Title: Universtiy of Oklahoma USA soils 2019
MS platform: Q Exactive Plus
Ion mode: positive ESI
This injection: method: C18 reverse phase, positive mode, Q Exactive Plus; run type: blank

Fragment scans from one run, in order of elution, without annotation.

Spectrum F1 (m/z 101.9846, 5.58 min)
over 25% at m/z 56.965 79.018 88.024.
up to 25% at m/z 70.013.

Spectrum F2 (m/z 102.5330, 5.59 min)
over 25% at m/z 56.965 79.018.
up to 25% at m/z 70.013 88.024.

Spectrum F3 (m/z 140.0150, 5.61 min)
over 25% at m/z 56.965 74.097.
up to 25% at m/z 114.089 116.972.

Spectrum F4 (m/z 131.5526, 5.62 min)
over 25% at m/z 86.097 99.004 122.019.
up to 25% at m/z 78.997 80.993 97.008.

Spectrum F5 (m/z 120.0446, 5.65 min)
over 25% at m/z 102.092.
up to 25% at m/z 92.050 120.044.

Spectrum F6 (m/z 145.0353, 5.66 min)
over 25% at m/z 122.019.
up to 25% at m/z 60.987 78.997 97.008 121.966 145.035.

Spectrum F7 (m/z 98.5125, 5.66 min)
over 25% at m/z 56.965.

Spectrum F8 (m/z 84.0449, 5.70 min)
over 25% at m/z 84.045.
up to 25% at m/z 56.050.

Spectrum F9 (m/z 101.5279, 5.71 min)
over 25% at m/z 56.965 79.018.
up to 25% at m/z 70.013 88.024.

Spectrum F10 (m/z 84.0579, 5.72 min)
over 25% at m/z 56.050 84.056.

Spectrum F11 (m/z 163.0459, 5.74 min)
over 25% at m/z 140.030 163.046.
up to 25% at m/z 70.943 80.945 105.034 116.966 122.019 138.034 139.982.

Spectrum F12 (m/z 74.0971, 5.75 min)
over 25% at m/z 74.097.
up to 25% at m/z 56.050 57.034 57.071 71.287.

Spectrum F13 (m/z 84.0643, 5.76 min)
over 25% at m/z 56.050.

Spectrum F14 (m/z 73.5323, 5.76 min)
over 25% at m/z 56.050 57.034 71.171.

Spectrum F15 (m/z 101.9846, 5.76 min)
over 25% at m/z 56.965 79.018.
up to 25% at m/z 70.013 88.023.

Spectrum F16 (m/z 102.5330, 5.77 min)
over 25% at m/z 56.965 79.018.
up to 25% at m/z 70.013 88.024.

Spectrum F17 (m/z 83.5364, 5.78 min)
over 25% at m/z 56.050 59.246 71.287 72.280.

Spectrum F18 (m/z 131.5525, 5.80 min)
over 25% at m/z 86.097 99.004 122.019.
up to 25% at m/z 78.998 80.993 97.008 104.009.

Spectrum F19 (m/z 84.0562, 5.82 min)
over 25% at m/z 56.050 84.056.

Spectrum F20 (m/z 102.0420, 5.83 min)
over 25% at m/z 56.965 79.018.
up to 25% at m/z 70.013 88.024.

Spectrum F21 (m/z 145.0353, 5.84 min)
over 25% at m/z 122.019.
up to 25% at m/z 78.998 97.008 121.966 145.035.

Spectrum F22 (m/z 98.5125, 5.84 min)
over 25% at m/z 56.965.

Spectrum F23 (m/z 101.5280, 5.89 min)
over 25% at m/z 56.965 79.018.
up to 25% at m/z 70.013 88.024.

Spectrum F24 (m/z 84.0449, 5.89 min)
over 25% at m/z 84.045.
up to 25% at m/z 56.050 62.947.

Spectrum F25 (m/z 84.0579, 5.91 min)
over 25% at m/z 56.050 84.056.

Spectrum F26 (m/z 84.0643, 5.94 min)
over 25% at m/z 56.050.

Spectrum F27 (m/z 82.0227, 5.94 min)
over 25% at m/z 56.965.
up to 25% at m/z 67.510 71.613 76.516.

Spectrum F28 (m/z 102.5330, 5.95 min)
over 25% at m/z 56.966 79.018.
up to 25% at m/z 70.013 88.023.

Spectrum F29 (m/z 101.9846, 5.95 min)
over 25% at m/z 56.965 79.018.
up to 25% at m/z 70.013 88.024.

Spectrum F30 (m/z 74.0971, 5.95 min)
over 25% at m/z 74.097.
up to 25% at m/z 56.050 57.034 57.071.

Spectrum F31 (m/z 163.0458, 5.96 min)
over 25% at m/z 140.030 163.046.
up to 25% at m/z 80.945 84.960 105.034 116.966 122.019 138.034 139.982.

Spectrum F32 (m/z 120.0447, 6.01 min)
over 25% at m/z 102.092.
up to 25% at m/z 74.061 120.045.

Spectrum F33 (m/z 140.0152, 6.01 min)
over 25% at m/z 56.966 74.097.
up to 25% at m/z 114.089 116.972.

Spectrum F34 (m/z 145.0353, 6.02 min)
over 25% at m/z 122.019.
up to 25% at m/z 62.930 78.997 97.008 104.009 121.966 145.035.

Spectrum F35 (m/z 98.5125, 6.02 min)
over 25% at m/z 56.965.

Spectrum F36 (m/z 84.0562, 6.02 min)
over 25% at m/z 56.050 84.056.

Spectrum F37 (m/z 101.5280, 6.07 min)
over 25% at m/z 56.965 79.018.
up to 25% at m/z 59.061 70.013 88.024.

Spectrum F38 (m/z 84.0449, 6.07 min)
over 25% at m/z 84.045.
up to 25% at m/z 56.050.

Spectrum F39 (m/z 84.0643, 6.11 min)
over 25% at m/z 56.050.
up to 25% at m/z 72.089.

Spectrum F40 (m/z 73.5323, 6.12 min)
over 25% at m/z 56.050 57.034 70.867.

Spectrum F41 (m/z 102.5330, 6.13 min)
over 25% at m/z 56.966 79.018.
up to 25% at m/z 70.013 88.024.

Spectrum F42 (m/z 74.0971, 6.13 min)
over 25% at m/z 74.097.
up to 25% at m/z 56.050 57.034 57.071.

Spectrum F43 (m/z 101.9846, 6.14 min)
over 25% at m/z 56.965 79.018.
up to 25% at m/z 70.013 88.024.

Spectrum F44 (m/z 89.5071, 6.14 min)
over 25% at m/z 72.081.
up to 25% at m/z 61.029 72.045.

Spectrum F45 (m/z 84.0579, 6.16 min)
over 25% at m/z 56.050 84.056.

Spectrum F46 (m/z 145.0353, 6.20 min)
over 25% at m/z 122.019.
up to 25% at m/z 60.987 62.930 78.997 97.008 104.009 121.966 145.035.

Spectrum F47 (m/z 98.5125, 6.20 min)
over 25% at m/z 56.965.

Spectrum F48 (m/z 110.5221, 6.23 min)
over 25% at m/z 87.004.
up to 25% at m/z 56.965 60.045 72.938 77.999 88.005 88.024 96.010 97.010 99.014.

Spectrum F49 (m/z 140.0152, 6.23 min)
over 25% at m/z 56.966 74.097.
up to 25% at m/z 114.089 116.972.

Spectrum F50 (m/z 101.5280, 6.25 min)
over 25% at m/z 56.965 79.018.
up to 25% at m/z 59.061 70.013 88.024.

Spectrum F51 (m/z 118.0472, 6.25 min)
over 25% at m/z 58.066 59.074 72.081.
up to 25% at m/z 55.055.

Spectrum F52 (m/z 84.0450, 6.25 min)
over 25% at m/z 84.045.
up to 25% at m/z 56.050.

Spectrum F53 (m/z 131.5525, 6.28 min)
over 25% at m/z 86.097 99.004 122.019.
up to 25% at m/z 80.993 97.008 104.009.

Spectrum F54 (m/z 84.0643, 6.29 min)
over 25% at m/z 56.050.

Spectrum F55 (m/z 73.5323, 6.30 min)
over 25% at m/z 56.050 57.034 71.271.
up to 25% at m/z 58.648 65.971 68.895.

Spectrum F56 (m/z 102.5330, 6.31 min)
over 25% at m/z 56.965 79.018.
up to 25% at m/z 70.013 88.024.

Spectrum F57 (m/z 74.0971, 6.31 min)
over 25% at m/z 74.097.
up to 25% at m/z 56.050 57.034 70.884.

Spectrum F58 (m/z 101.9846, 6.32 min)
over 25% at m/z 56.965 79.018 88.024.
up to 25% at m/z 70.013.

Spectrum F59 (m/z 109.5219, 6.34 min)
over 25% at m/z 87.004.
up to 25% at m/z 77.999 96.010.

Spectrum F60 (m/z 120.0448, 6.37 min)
over 25% at m/z 102.092.
up to 25% at m/z 64.894 74.061 92.050 120.045.

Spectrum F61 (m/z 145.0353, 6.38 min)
over 25% at m/z 122.019 145.035.
up to 25% at m/z 62.930 78.997 97.008 121.966.

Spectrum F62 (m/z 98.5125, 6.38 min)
over 25% at m/z 56.965.
up to 25% at m/z 57.045 71.061.

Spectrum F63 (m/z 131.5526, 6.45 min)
over 25% at m/z 86.097 99.004 122.019.
up to 25% at m/z 69.070 78.998 80.993 97.008.

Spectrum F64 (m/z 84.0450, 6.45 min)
over 25% at m/z 84.045.
up to 25% at m/z 56.050 70.095.

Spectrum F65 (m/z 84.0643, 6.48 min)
over 25% at m/z 56.050.
up to 25% at m/z 56.999 70.991 76.111.

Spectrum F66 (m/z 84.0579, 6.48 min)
over 25% at m/z 56.050 84.056.

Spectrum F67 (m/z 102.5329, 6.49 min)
over 25% at m/z 56.966 79.018.
up to 25% at m/z 70.013 88.024.

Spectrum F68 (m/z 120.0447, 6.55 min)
over 25% at m/z 102.092 120.045.

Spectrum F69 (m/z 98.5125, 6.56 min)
over 25% at m/z 56.965.
up to 25% at m/z 57.046.

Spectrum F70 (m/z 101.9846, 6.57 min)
over 25% at m/z 56.966 79.018.
up to 25% at m/z 70.013 88.024.

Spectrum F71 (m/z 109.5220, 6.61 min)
over 25% at m/z 87.004.
up to 25% at m/z 72.938 77.999 86.007 96.010.

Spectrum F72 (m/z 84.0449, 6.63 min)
over 25% at m/z 84.045.
up to 25% at m/z 56.050 73.034.

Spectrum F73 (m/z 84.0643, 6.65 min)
over 25% at m/z 56.050.

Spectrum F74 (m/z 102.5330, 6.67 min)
over 25% at m/z 56.965 79.018.
up to 25% at m/z 70.013 88.024.

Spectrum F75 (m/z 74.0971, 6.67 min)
over 25% at m/z 74.097.
up to 25% at m/z 50.969 56.050 57.034 57.070 71.032.

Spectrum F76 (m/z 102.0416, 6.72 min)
over 25% at m/z 56.965 79.018.
up to 25% at m/z 70.013 88.024.

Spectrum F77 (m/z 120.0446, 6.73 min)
over 25% at m/z 102.092.
up to 25% at m/z 88.881 120.045.

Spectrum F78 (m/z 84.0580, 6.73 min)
over 25% at m/z 56.050 84.056.

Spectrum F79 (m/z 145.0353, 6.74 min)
over 25% at m/z 121.966 122.019 145.035.
up to 25% at m/z 62.930 78.997 84.960 97.008 103.956.

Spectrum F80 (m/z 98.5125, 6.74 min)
over 25% at m/z 56.966.

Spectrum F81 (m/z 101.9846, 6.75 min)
over 25% at m/z 56.966 79.018.
up to 25% at m/z 70.013 88.024.

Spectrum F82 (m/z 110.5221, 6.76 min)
over 25% at m/z 87.004.
up to 25% at m/z 56.965 60.045 72.938 77.999 88.005 88.024 96.010 97.010 99.014.

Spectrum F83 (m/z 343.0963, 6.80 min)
over 25% at m/z 56.965 149.048 197.012 253.074 271.085 279.053 297.064 302.069.
up to 25% at m/z 131.038 320.080.

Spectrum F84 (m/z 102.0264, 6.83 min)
over 25% at m/z 56.965 79.018.
up to 25% at m/z 70.013 88.024.

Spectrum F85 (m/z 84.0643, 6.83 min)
over 25% at m/z 56.050.

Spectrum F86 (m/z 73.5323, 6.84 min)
over 25% at m/z 56.050 57.034 71.062.
up to 25% at m/z 56.817 58.386 65.218.

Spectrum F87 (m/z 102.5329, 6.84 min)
over 25% at m/z 56.965 79.018.
up to 25% at m/z 70.013 88.023.

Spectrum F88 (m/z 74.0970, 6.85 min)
over 25% at m/z 74.097.
up to 25% at m/z 56.050 57.034 57.071.

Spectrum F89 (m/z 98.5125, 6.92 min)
over 25% at m/z 56.965.
up to 25% at m/z 57.045.

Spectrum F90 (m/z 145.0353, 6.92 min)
over 25% at m/z 121.966 122.019 145.035.
up to 25% at m/z 60.987 62.930 97.008 103.956.

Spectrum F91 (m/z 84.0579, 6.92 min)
over 25% at m/z 56.050 84.056.
up to 25% at m/z 65.927 73.033.

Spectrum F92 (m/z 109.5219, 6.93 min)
over 25% at m/z 87.004.
up to 25% at m/z 69.045 77.999 86.007 96.010.

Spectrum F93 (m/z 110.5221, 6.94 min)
over 25% at m/z 87.004.
up to 25% at m/z 56.965 72.938 77.999 88.005 88.024 90.948 96.010 97.010 99.014.

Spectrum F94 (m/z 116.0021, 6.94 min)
over 25% at m/z 70.066.
up to 25% at m/z 60.045 88.076.

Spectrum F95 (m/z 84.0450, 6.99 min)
over 25% at m/z 84.045.
up to 25% at m/z 56.050.

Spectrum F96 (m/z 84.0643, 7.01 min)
over 25% at m/z 56.050.
up to 25% at m/z 54.061.

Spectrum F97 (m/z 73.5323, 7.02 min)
over 25% at m/z 56.050.
up to 25% at m/z 54.604 71.580 71.612.

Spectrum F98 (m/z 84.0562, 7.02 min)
over 25% at m/z 56.050 84.056.
up to 25% at m/z 67.055.

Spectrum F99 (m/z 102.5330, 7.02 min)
over 25% at m/z 56.965 79.018.
up to 25% at m/z 70.013 88.024.

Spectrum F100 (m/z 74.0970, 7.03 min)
over 25% at m/z 74.097.
up to 25% at m/z 56.050 57.034 57.046 57.071 71.614.
